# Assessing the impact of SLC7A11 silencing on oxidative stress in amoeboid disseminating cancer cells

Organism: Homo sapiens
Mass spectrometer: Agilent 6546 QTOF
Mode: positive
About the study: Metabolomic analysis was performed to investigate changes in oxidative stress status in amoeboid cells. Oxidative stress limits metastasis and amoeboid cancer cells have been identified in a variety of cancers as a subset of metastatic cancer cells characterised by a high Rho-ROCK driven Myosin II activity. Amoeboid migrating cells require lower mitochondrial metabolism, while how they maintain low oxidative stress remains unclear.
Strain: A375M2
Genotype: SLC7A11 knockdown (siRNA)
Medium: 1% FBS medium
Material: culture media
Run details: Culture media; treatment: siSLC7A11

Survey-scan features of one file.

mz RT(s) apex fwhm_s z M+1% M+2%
309.077 216 1.0e4 10 - - -
181.060 216 7.3e3 8 - - -
118.016 216 6.6e3 10 - - -
259.095 216 6.4e3 7 - - -
140.015 216 6.3e3 8 - - -
352.160 216 6.2e3 5 - - -
233.057 217 8.6e3 9 - - -
318.077 217 7.9e3 9 - - -
260.079 217 6.7e3 8 - - -
238.023 218 2.4e4 9 - - -
155.081 218 1.2e4 10 - - -
473.095 218 7.1e3 7 - - -
541.128 219 2.2e4 10 1 32 -
1237.819 219 2.0e4 7 1 66 22
134.048 219 2.0e4 9 1 9 -
204.122 219 1.9e4 9 - - -
559.139 219 1.2e4 9 - - -
1546.398 219 1.2e4 7 2 115 -
235.117 219 7.5e3 13 - - -
600.151 219 7.2e3 8 - - -
153.065 219 6.2e3 13 - - -
1236.815 219 6.0e3 6 - - -
311.093 220 3.6e4 9 1 13 6
231.042 220 2.9e4 9 - - -
781.215 220 1.9e4 7 1 31 23
142.031 220 1.8e4 9 - - -
248.061 220 1.6e4 9 - - -
1248.308 220 1.4e4 6 2 86 -
616.159 220 1.1e4 9 - - -
294.066 220 9.7e3 8 - - -
1236.317 220 8.9e3 8 - - -
1256.285 220 7.3e3 5 1 67 78
1259.793 220 6.5e3 5 - - -
1558.369 220 6.3e3 4 1 61 -
1259.300 221 4.5e4 6 1 52 30
199.070 221 1.2e4 11 1 18 -
1259.803 221 9.8e3 5 2 239 -
102.091 221 6.2e3 10 - - -
195.112 222 4.6e4 11 1 18 -
226.154 222 4.4e4 11 1 15 -
255.132 222 4.2e4 11 1 18 -
640.144 222 2.8e4 6 - - -
314.206 222 2.4e4 12 1 18 -
229.153 222 2.4e4 11 - - -
181.096 222 2.4e4 10 1 15 -
1281.281 222 1.8e4 5 1 57 44
126.054 222 1.2e4 11 - - -
1275.265 222 9.8e3 5 1 48 44
210.140 222 9.2e3 10 - - -
1270.292 222 6.7e3 5 2 110 -
202.179 222 6.1e3 6 - - -
192.031 223 3.2e4 9 1 11 -
679.093 223 2.6e4 8 1 28 20
105.000 223 1.6e4 5 - - -
1303.265 223 8.6e3 5 1 53 -
803.195 223 7.2e3 6 1 27 -
623.135 223 6.3e3 9 - - -
701.075 224 1.4e4 9 1 25 20
898.114 224 8.5e3 7 1 28 -
707.090 225 1.8e4 8 1 27 19
235.995 226 3.0e4 8 1 14 7
192.005 226 1.2e4 9 - - -
239.104 226 1.2e4 14 1 24 -
262.127 226 1.2e4 12 - - -
729.073 226 7.7e3 14 1 31 -
723.055 226 7.4e3 17 - - -
920.095 226 6.4e3 6 1 35 -
204.133 227 1.5e4 13 - - -
158.018 227 1.5e4 10 - - -
267.144 227 9.8e3 11 - - -
470.982 227 7.3e3 8 - - -
492.964 227 6.6e3 9 - - -
369.038 227 6.2e3 9 - - -
158.127 227 6.2e3 11 - - -
347.056 227 6.1e3 8 - - -
124.075 228 2.0e4 9 - - -
106.064 228 7.2e3 9 - - -
153.073 228 6.6e3 9 - - -
118.086 229 2.9e4 22 - - -
132.986 231 9.3e3 9 - - -
261.086 231 9.2e3 10 - - -
191.039 233 7.7e3 14 - - -
383.114 234 1.8e4 14 1 19 -
219.025 234 1.6e4 13 - - -
175.118 234 9.1e3 16 - - -
203.061 235 1.3e4 21 - - -
216.053 235 1.0e4 15 1 12 -
212.973 235 7.4e3 14 - - -
390.188 235 7.3e3 14 - - -
144.047 236 3.0e4 20 - - -
434.153 236 1.6e4 15 1 22 -
257.133 236 1.3e4 16 - - -
140.067 236 1.1e4 19 - - -
387.103 236 7.7e3 17 - - -
295.092 237 3.8e4 14 1 17 -
104.106 237 3.3e4 24 1 9 -
156.032 237 2.9e4 26 - - -
176.038 237 2.9e4 21 1 8 -
431.066 237 2.7e4 17 1 21 -
353.051 237 8.6e3 14 1 22 36
359.068 237 7.1e3 12 - - -
136.047 237 6.1e3 16 - - -
273.111 238 3.8e4 15 1 20 -
418.175 238 1.1e4 15 1 35 21
279.115 239 1.4e4 18 1 25 20
567.041 239 9.9e3 17 - - -
333.008 239 9.6e3 26 - - -
412.171 239 8.4e3 14 1 31 -
365.103 239 7.5e3 22 - - -
570.126 239 7.4e3 13 - - -
142.017 239 7.1e3 19 - - -
204.055 240 1.3e4 19 - - -
415.089 240 6.3e3 16 1 34 -
292.006 241 1.4e4 20 1 13 -
158.962 241 1.1e4 19 - - -
409.085 241 9.9e3 16 1 21 -
113.029 241 6.6e3 18 - - -
270.024 242 2.0e4 22 - - -
126.127 248 8.5e3 14 - - -
427.980 248 8.0e3 20 - - -
922.006 249 6.1e3 18 - - -
100.021 250 4.6e4 4 - - -
146.026 250 3.3e4 4 - - -
257.976 250 1.8e4 4 - - -
192.031 250 1.1e4 5 - - -
235.995 250 8.1e3 4 - - -
218.938 250 6.8e3 13 - - -
158.018 250 6.4e3 3 - - -
277.114 250 6.2e3 4 - - -
128.985 251 2.4e4 4 - - -
100.990 251 1.5e4 5 - - -
310.106 251 1.5e4 3 - - -
110.975 251 1.2e4 4 - - -
366.085 251 9.9e3 3 - - -
116.070 251 8.4e3 7 - - -
258.979 251 7.7e3 4 - - -
214.013 251 6.9e3 4 - - -
344.102 251 6.7e3 4 - - -
154.966 251 6.4e3 6 - - -
181.096 252 4.0e4 6 1 10 -
685.109 252 2.7e4 5 - - -
258.143 252 2.6e4 4 1 14 -
286.174 252 2.4e4 10 - - -
236.997 252 2.4e4 4 - - -
199.107 252 2.0e4 4 - - -
362.194 252 1.9e4 5 - - -
569.181 252 1.4e4 4 - - -
559.138 252 1.4e4 5 1 20 -
167.092 252 1.2e4 4 - - -
210.140 252 1.2e4 7 - - -
262.127 252 1.1e4 5 - - -
623.136 252 1.0e4 6 - - -
112.050 252 9.4e3 3 - - -
665.123 252 8.8e3 11 - - -
502.130 252 8.6e3 3 - - -
701.169 252 8.3e3 5 - - -
871.116 252 7.9e3 9 - - -
147.112 252 7.7e3 6 - - -
314.082 252 7.5e3 5 - - -
352.160 252 7.3e3 5 - - -
112.075 252 6.8e3 9 - - -
512.102 252 6.6e3 3 - - -
181.105 252 6.3e3 4 - - -
102.127 252 6.1e3 6 - - -
581.120 252 6.1e3 7 - - -
890.315 253 3.6e4 5 1 35 -
235.118 253 3.6e4 7 - - -
150.055 253 2.9e4 8 1 11 -
1281.280 253 1.6e4 8 1 47 40
679.189 253 1.5e4 6 - - -
254.148 253 1.3e4 6 - - -
158.117 253 9.0e3 5 - - -
274.091 253 6.8e3 5 - - -
227.138 253 6.6e3 6 - - -
204.122 254 1.8e4 6 - - -
104.052 255 4.0e4 6 1 11 11
1248.310 255 2.0e4 5 1 75 -
1237.820 255 1.8e4 5 1 52 -
1248.811 255 1.4e4 5 2 107 -
1236.318 255 1.1e4 6 - - -
105.000 255 9.4e3 9 - - -
1546.394 255 6.9e3 4 2 100 -
311.093 256 4.3e4 7 1 16 -
541.128 256 3.9e4 7 1 19 14
231.042 256 2.7e4 6 1 16 -
229.153 256 2.1e4 10 1 14 -
616.159 256 1.2e4 7 1 53 -
423.005 256 9.9e3 7 - - -
319.138 256 6.7e3 7 - - -
849.133 256 6.5e3 8 1 50 -
110.034 256 6.5e3 4 - - -
145.053 256 6.3e3 6 - - -
311.105 256 6.1e3 5 - - -
1256.290 256 5.9e3 5 1 105 99
182.051 257 4.3e4 6 - - -
412.086 257 3.7e4 5 1 17 16
215.015 257 2.7e4 9 - - -
122.059 257 2.6e4 8 - - -
238.023 257 1.9e4 7 - - -
640.143 257 1.9e4 9 - - -
